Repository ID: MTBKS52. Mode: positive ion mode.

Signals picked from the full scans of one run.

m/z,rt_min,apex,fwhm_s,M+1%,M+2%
562.534,17.69,5.9e1,9,-,-
548.516,17.69,5.5e1,5,-,-
587.524,17.69,5.3e1,6,-,-
641.588,17.69,4.3e1,6,-,-
623.645,17.69,3.6e1,4,-,-
519.460,17.69,2.8e1,5,-,-
507.459,17.69,2.5e1,7,-,-
525.519,17.69,2.5e1,3,-,-
593.576,17.70,6.2e1,10,-,-
688.662,17.70,5.3e1,7,-,-
617.573,17.70,5.0e1,3,-,-
645.604,17.70,4.5e1,4,-,-
524.526,17.70,4.5e1,9,-,-
565.559,17.70,4.4e1,4,-,-
661.636,17.70,3.7e1,5,-,-
625.649,17.70,3.5e1,4,-,-
545.485,17.70,3.0e1,3,-,-
728.698,17.70,2.7e1,10,-,-
519.472,17.70,2.5e1,5,-,-
605.578,17.71,6.0e1,8,-,-
633.612,17.71,5.6e1,28,-,-
666.674,17.71,5.5e1,8,-,-
692.701,17.71,5.0e1,6,-,-
615.572,17.71,4.3e1,4,-,-
515.424,17.71,3.2e1,2,-,-
520.476,17.71,3.0e1,5,-,-
570.593,17.71,2.7e1,8,-,-
170.099,17.71,1.3e1,8,-,-
602.558,17.72,6.2e1,11,-,-
550.538,17.72,5.9e1,5,-,-
628.569,17.72,5.6e1,4,-,-
547.504,17.72,4.1e1,12,-,-
609.466,17.72,3.6e1,4,-,-
613.539,17.72,2.9e1,5,-,-
498.901,17.72,2.0e1,4,-,-
136.024,17.72,1.8e1,6,-,-
480.442,17.72,1.6e1,5,-,-
447.365,17.72,1.3e1,4,-,-
621.610,17.72,6.1e1,6,-,-
549.516,17.72,4.9e1,29,-,-
649.623,17.72,4.7e1,7,-,-
553.560,17.72,4.4e1,4,-,-
700.670,17.72,3.9e1,6,-,-
571.490,17.72,2.9e1,5,-,-
514.547,17.72,2.0e1,5,-,-
326.879,17.72,2.0e1,5,-,-
518.470,17.72,1.9e1,5,-,-
646.635,17.73,5.8e1,4,-,-
647.618,17.73,4.6e1,4,-,-
631.594,17.73,4.5e1,4,-,-
560.522,17.73,4.5e1,11,-,-
509.486,17.73,3.7e1,5,-,-
517.453,17.73,3.1e1,4,-,-
718.724,17.73,3.1e1,5,-,-
475.394,17.73,1.6e1,3,-,-
449.390,17.73,1.6e1,3,-,-
577.553,17.74,5.4e1,3,-,-
595.595,17.74,5.3e1,7,-,-
623.615,17.74,5.1e1,5,-,-
540.552,17.74,4.9e1,3,-,-
657.614,17.74,3.9e1,4,-,-
498.499,17.74,2.9e1,5,-,-
683.634,17.74,2.4e1,6,-,-
760.732,17.74,2.2e1,4,-,-
331.212,17.74,1.3e1,3,-,-
603.559,17.75,6.0e1,11,-,-
588.549,17.75,5.9e1,5,-,-
538.535,17.75,5.8e1,10,-,-
664.662,17.75,5.8e1,2,-,-
676.671,17.75,5.5e1,4,-,-
658.625,17.75,5.1e1,10,-,-
704.702,17.75,4.7e1,7,-,-
551.537,17.75,4.3e1,6,-,-
670.616,17.75,3.7e1,3,-,-
523.500,17.75,3.0e1,7,-,-
430.927,17.75,2.2e1,4,-,-
487.396,17.75,1.9e1,5,-,-
581.585,17.76,6.0e1,9,-,-
574.527,17.76,4.5e1,4,-,-
640.593,17.76,4.0e1,4,-,-
740.690,17.76,2.4e1,8,-,-
685.649,17.76,2.3e1,8,-,-
215.129,17.76,2.2e1,5,-,-
486.500,17.76,1.4e1,3,-,-
616.576,17.77,5.9e1,8,-,-
536.517,17.77,5.3e1,9,-,-
601.545,17.77,4.3e1,5,-,-
491.439,17.77,2.2e1,9,-,-
540.544,17.78,5.7e1,3,-,-
644.607,17.78,4.9e1,7,-,-
629.580,17.78,4.9e1,4,-,-
510.507,17.78,4.4e1,4,-,-
656.611,17.78,3.9e1,3,-,-
521.482,17.78,3.7e1,6,-,-
677.681,17.78,3.2e1,5,-,-
705.717,17.78,2.7e1,4,-,-
505.449,17.78,2.7e1,9,-,-
665.678,17.78,3.1e1,4,-,-
543.464,17.78,2.8e1,4,-,-
690.685,17.79,5.1e1,5,-,-
673.660,17.81,3.1e1,3,-,-
294.893,17.82,4.1e1,3,-,-
107.965,17.82,3.3e1,3,-,-
121.962,17.83,5.7e1,3,-,-
272.892,17.83,5.6e1,4,-,-
103.509,17.83,4.4e1,2,-,-
178.996,17.83,3.2e1,4,-,-
124.959,17.83,2.9e1,5,-,-
108.963,17.83,1.9e1,7,-,-
256.916,17.83,5.0e1,6,-,-
201.981,17.83,4.6e1,3,-,-
420.785,17.83,2.7e1,5,-,-
681.592,17.83,1.6e1,4,-,-
142.966,17.84,6.0e1,3,-,-
158.006,17.84,4.2e1,5,-,-
434.735,17.84,2.0e1,4,-,-
139.470,17.84,1.7e1,4,-,-
169.984,17.85,5.4e1,4,-,-
130.011,17.85,1.8e1,4,-,-
117.937,17.85,1.5e1,3,-,-
358.821,17.86,4.3e1,7,-,-
446.720,17.87,2.1e1,5,-,-
283.926,17.87,2.1e1,4,-,-
102.022,17.87,1.5e1,2,-,-
254.917,17.88,5.8e1,7,-,-
156.972,17.88,4.3e1,3,-,-
479.709,17.88,2.0e1,5,-,-
370.837,17.89,4.8e1,5,-,-
425.769,17.89,3.2e1,5,-,-
245.872,17.89,3.2e1,3,-,-
313.820,17.89,5.3e1,3,-,-
133.931,17.89,4.6e1,3,-,-
174.957,17.89,3.9e1,4,-,-
348.796,17.89,1.8e1,3,-,-
211.893,17.89,1.4e1,4,-,-
403.803,17.90,1.6e1,6,-,-
477.716,17.90,1.1e1,4,-,-
391.799,17.91,2.5e1,4,-,-
454.778,17.91,1.5e1,5,-,-
114.969,17.92,5.2e1,3,-,-
126.966,17.92,3.5e1,8,-,-
434.719,17.92,2.1e1,4,-,-
169.981,17.94,4.7e1,10,-,-
137.989,17.94,2.6e1,5,-,-
149.957,17.94,4.8e1,7,-,-
109.022,17.95,1.4e1,16,-,-
102.090,17.95,1.0e1,6,-,-
377.793,17.95,1.0e1,4,-,-
512.837,17.96,3.2e1,4,-,-
147.973,17.97,5.9e1,12,-,-
117.935,17.97,1.9e1,10,-,-
148.474,17.97,1.0e1,6,-,-
304.898,17.98,4.7e1,5,-,-
110.522,17.98,3.7e1,15,-,-
260.875,17.98,3.5e1,7,-,-
480.723,17.98,3.0e1,2,-,-
129.962,17.98,1.4e1,5,-,-
153.954,17.98,1.2e1,9,-,-
103.959,17.98,1.2e1,6,-,-
171.997,17.99,5.2e1,13,-,-
115.969,17.99,3.8e1,5,-,-
180.995,17.99,1.6e1,4,-,-
108.968,17.99,1.2e1,6,-,-
136.462,17.99,1.9e1,6,-,-
117.961,17.99,1.4e1,8,-,-
103.954,17.99,1.1e1,8,-,-
275.893,18.00,5.5e1,7,-,-
206.435,18.00,1.2e1,3,-,-
143.964,18.01,3.7e1,3,-,-
263.871,18.01,3.4e1,5,-,-
299.915,18.01,3.1e1,4,-,-
144.985,18.01,2.7e1,8,-,-
361.808,18.02,2.5e1,4,-,-
406.798,18.02,2.4e1,10,-,-
409.790,18.02,1.6e1,3,-,-
276.900,18.03,3.1e1,6,-,-
100.511,18.03,2.2e1,7,-,-
288.896,18.03,1.5e1,3,-,-
259.894,18.04,5.1e1,9,-,-
238.376,18.04,1.7e1,10,-,-
102.016,18.04,9.2e0,4,-,-
114.969,18.05,6.3e1,23,-,-
453.787,18.05,5.3e1,9,-,-
480.729,18.05,3.8e1,4,-,-
156.977,18.05,2.9e1,8,-,-
143.968,18.06,4.7e1,4,-,-
262.862,18.06,2.4e1,5,-,-
300.906,18.06,1.9e1,5,-,-
185.924,18.06,1.3e1,5,-,-
140.998,18.06,1.0e1,6,-,-
305.902,18.07,2.1e1,4,-,-
597.653,18.07,2.0e1,6,-,-
102.095,18.07,1.4e1,5,-,-
136.460,18.07,1.2e1,5,-,-
304.899,18.08,3.6e1,7,-,-
256.896,18.08,2.8e1,10,-,-
478.718,18.08,1.0e1,6,-,-
285.902,18.09,1.8e1,5,-,-
185.987,18.10,3.2e1,5,-,-
410.780,18.10,1.4e1,6,-,-
183.991,18.10,1.9e1,3,-,-
263.871,18.11,3.9e1,5,-,-
244.878,18.11,3.4e1,11,-,-
143.962,18.12,5.2e1,11,-,-
158.007,18.12,1.8e1,4,-,-
451.785,18.12,1.5e1,4,-,-
234.951,18.12,1.3e1,3,-,-
125.967,18.12,9.1e0,4,-,-
147.971,18.13,3.3e1,4,-,-
300.897,18.13,1.1e1,4,-,-
480.736,18.14,2.4e1,3,-,-
176.976,18.14,1.1e1,7,-,-
100.508,18.15,2.2e1,7,-,-
481.732,18.16,1.5e1,5,-,-
169.980,18.16,1.3e1,3,-,-
238.380,18.16,1.1e1,6,-,-
140.954,18.16,2.2e1,10,-,-
115.972,18.17,4.7e1,9,-,-
363.797,18.18,4.8e1,5,-,-
264.880,18.18,1.7e1,6,-,-
259.898,18.19,3.5e1,4,-,-
304.893,18.19,1.9e1,6,-,-
111.973,18.20,6.2e1,12,-,-
480.732,18.20,1.4e1,4,-,-
247.872,18.21,1.9e1,4,-,-
149.952,18.21,1.9e1,3,-,-
248.871,18.21,1.5e1,8,-,-
151.957,18.21,1.1e1,4,-,-
218.870,18.21,1.0e1,7,-,-
141.000,18.21,1.1e1,3,-,-
156.969,18.22,2.1e1,5,-,-
242.893,18.22,1.0e1,5,-,-
597.643,18.22,9.7e0,3,-,-
276.895,18.25,1.9e1,4,-,-
259.894,18.26,2.7e1,3,-,-
112.961,18.26,2.4e1,11,-,-
276.902,18.27,2.8e1,10,-,-
100.511,18.27,1.9e1,8,-,-
115.970,18.28,2.9e1,4,-,-
112.019,18.28,1.2e1,3,-,-
201.014,18.29,2.4e1,5,-,-
100.930,18.29,1.0e1,6,-,-
256.899,18.30,1.9e1,5,-,-
100.507,18.31,1.7e1,3,-,-
262.869,18.31,1.6e1,6,-,-
111.971,18.35,3.0e1,3,-,-
139.968,18.36,5.1e1,21,-,-
117.938,18.36,2.1e1,9,-,-
156.008,18.37,1.2e1,3,-,-
115.965,18.38,2.3e1,5,-,-
158.001,18.38,1.0e1,7,-,-
183.981,18.38,1.1e1,7,-,-
100.939,18.38,1.0e1,5,-,-
185.990,18.39,2.1e1,6,-,-
128.955,18.41,4.7e1,23,-,-
408.800,18.42,2.1e1,7,-,-
193.927,18.44,1.4e1,3,-,-
102.096,18.44,1.1e1,5,-,-
186.958,18.45,4.2e1,8,-,-
159.975,18.45,3.3e1,4,-,-
304.896,18.45,1.3e1,8,-,-
143.962,18.46,3.8e1,11,-,-
135.947,18.46,1.7e1,5,-,-
159.971,18.47,3.6e1,10,-,-
276.901,18.47,1.5e1,4,-,-
102.093,18.47,1.1e1,3,-,-
258.889,18.48,4.6e1,4,22,-
100.932,18.49,1.1e1,6,-,-
303.892,18.49,1.1e1,4,-,-
158.005,18.49,1.0e1,4,-,-
111.022,18.49,9.9e0,6,-,-
145.956,18.54,2.0e1,3,-,-
185.988,18.54,1.8e1,9,-,-
246.870,18.54,3.2e1,8,-,-
241.892,18.54,1.2e1,5,-,-
111.970,18.57,1.3e1,4,-,-
258.888,18.58,3.7e1,7,-,-
159.969,18.60,3.8e1,9,-,-
117.938,18.60,2.8e1,13,-,-
114.968,18.62,1.5e1,5,-,-
102.093,18.62,1.4e1,11,-,-
143.960,18.64,3.5e1,10,-,-
408.793,18.64,2.3e1,4,-,-
142.966,18.66,3.9e1,12,-,-
186.963,18.67,3.3e1,6,-,-
145.934,18.67,3.2e1,17,-,-
145.961,18.68,1.8e1,4,-,-
130.969,18.69,3.7e1,19,-,-
453.801,18.69,1.1e1,3,-,-
195.919,18.70,1.2e1,3,-,-
185.990,18.71,1.6e1,4,-,-
112.959,18.71,1.1e1,4,-,-
145.932,18.73,3.7e1,4,-,-
143.964,18.73,3.6e1,29,-,-
160.991,18.73,1.1e1,10,-,-
246.865,18.75,2.5e1,7,-,-
155.003,18.75,2.0e1,4,-,-
408.797,18.76,1.6e1,3,-,-
111.970,18.76,1.1e1,3,-,-
139.969,18.76,3.8e1,4,-,-
142.962,18.76,3.3e1,4,-,-
100.937,18.77,1.6e1,5,-,-
135.945,18.78,2.6e1,4,-,-
135.949,18.80,2.9e1,10,-,-
130.972,18.81,2.7e1,7,-,-
159.971,18.81,1.8e1,6,-,-
161.002,18.82,1.1e1,3,-,-
146.942,18.84,1.5e1,5,-,-
263.874,18.87,1.3e1,9,-,-
158.963,18.91,5.4e1,7,-,-
142.963,18.92,3.0e1,4,-,-
201.007,18.92,9.1e0,5,-,-
258.890,18.93,2.1e1,4,-,-
160.990,18.93,9.1e0,5,-,-
117.938,18.94,3.4e1,31,-,-
118.944,18.94,3.3e1,6,-,-
145.935,18.96,3.7e1,5,-,-
139.966,18.97,2.5e1,10,-,-
154.967,18.97,9.1e0,5,-,-
106.995,18.97,9.1e0,6,-,-
135.950,18.98,3.3e1,6,-,-
128.958,18.98,2.9e1,3,-,-
185.987,18.98,1.1e1,5,-,-
159.973,19.00,1.8e1,3,-,-
146.942,19.01,2.6e1,7,-,-
163.946,19.03,1.9e1,11,-,-
102.094,19.03,1.4e1,7,-,-
118.946,19.03,5.4e1,37,-,-
140.999,19.04,1.0e1,5,-,-
155.006,19.06,2.5e1,7,-,-
100.934,19.06,1.8e1,7,-,-
160.994,19.06,1.2e1,5,-,-
142.964,19.07,2.5e1,3,-,-
130.971,19.08,2.3e1,5,-,-
135.952,19.09,2.7e1,5,-,-
135.947,19.09,3.4e1,15,-,-
139.967,19.10,2.3e1,4,-,-
146.940,19.11,1.6e1,11,-,-
159.974,19.12,1.4e1,6,-,-
107.953,19.14,1.9e1,9,-,-
135.950,19.16,3.3e1,10,-,-
142.966,19.18,2.3e1,13,-,-
201.008,19.18,1.0e1,3,-,-
186.960,19.21,2.0e1,5,-,-
130.966,19.22,2.3e1,4,-,-
185.984,19.23,1.2e1,6,-,-
100.929,19.23,9.8e0,7,-,-
143.964,19.24,3.1e1,14,-,-
155.003,19.25,2.2e1,3,-,-
128.954,19.25,2.8e1,22,-,-
146.940,19.27,1.5e1,4,-,-
186.956,19.31,1.8e1,3,-,-
135.945,19.31,3.0e1,3,-,-
160.998,19.34,1.1e1,4,-,-
185.988,19.35,9.3e0,6,-,-
149.953,19.36,9.1e0,3,-,-
145.933,19.41,3.5e1,5,-,-
139.965,19.42,1.4e1,3,-,-
